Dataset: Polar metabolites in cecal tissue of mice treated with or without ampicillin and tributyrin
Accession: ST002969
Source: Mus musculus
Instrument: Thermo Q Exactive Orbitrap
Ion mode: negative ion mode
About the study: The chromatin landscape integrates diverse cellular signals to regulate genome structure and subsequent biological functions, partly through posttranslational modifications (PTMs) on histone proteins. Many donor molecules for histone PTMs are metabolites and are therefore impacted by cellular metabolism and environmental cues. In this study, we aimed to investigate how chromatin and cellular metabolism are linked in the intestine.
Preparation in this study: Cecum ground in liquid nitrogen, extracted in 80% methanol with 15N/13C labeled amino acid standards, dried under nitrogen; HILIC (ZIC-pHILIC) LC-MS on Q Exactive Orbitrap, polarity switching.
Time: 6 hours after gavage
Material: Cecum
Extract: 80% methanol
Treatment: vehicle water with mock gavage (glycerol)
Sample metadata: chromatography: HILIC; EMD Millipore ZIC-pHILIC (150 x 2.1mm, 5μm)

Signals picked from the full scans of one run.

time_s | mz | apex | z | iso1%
907 | 121.030 | 1.6e5 | - | -
909 | 122.985 | 3.4e4 | - | -
911 | 107.036 | 2.2e5 | - | -
911 | 132.057 | 8.3e4 | - | -
911 | 73.029 | 6.8e4 | - | -
911 | 110.036 | 6.4e4 | - | -
911 | 121.052 | 5.3e4 | - | -
911 | 91.030 | 3.9e4 | - | -
911 | 125.900 | 3.4e4 | - | -
911 | 135.051 | 3.4e4 | - | -
911 | 130.041 | 3.3e4 | - | -
911 | 107.025 | 3.1e4 | - | -
913 | 286.060 | 7.8e4 | - | -
913 | 59.014 | 7.6e4 | - | -
913 | 173.045 | 6.8e4 | - | -
913 | 152.002 | 4.1e4 | - | -
913 | 137.036 | 4.1e4 | - | -
913 | 149.047 | 2.7e4 | - | -
913 | 681.215 | 3.1e4 | - | -
915 | 218.067 | 6.5e4 | - | -
915 | 329.112 | 6.2e4 | - | -
915 | 151.056 | 4.3e4 | - | -
915 | 520.131 | 3.8e4 | 1 | 18
915 | 536.104 | 3.4e4 | 1 | 17
917 | 304.115 | 6.6e4 | - | -
917 | 231.062 | 4.7e4 | - | -
917 | 315.068 | 4.3e4 | - | -
917 | 334.126 | 3.9e4 | - | -
917 | 99.045 | 3.7e4 | - | -
917 | 183.971 | 3.7e4 | - | -
917 | 247.093 | 3.6e4 | - | -
917 | 125.900 | 3.4e4 | - | -
917 | 498.148 | 2.9e4 | 1 | 14
917 | 498.135 | 2.9e4 | 1 | 32
919 | 73.025 | 1.8e5 | - | -
919 | 331.055 | 1.3e5 | - | -
919 | 59.014 | 9.7e4 | - | -
919 | 337.063 | 6.8e4 | - | -
919 | 104.035 | 6.4e4 | - | -
919 | 170.046 | 5.8e4 | - | -
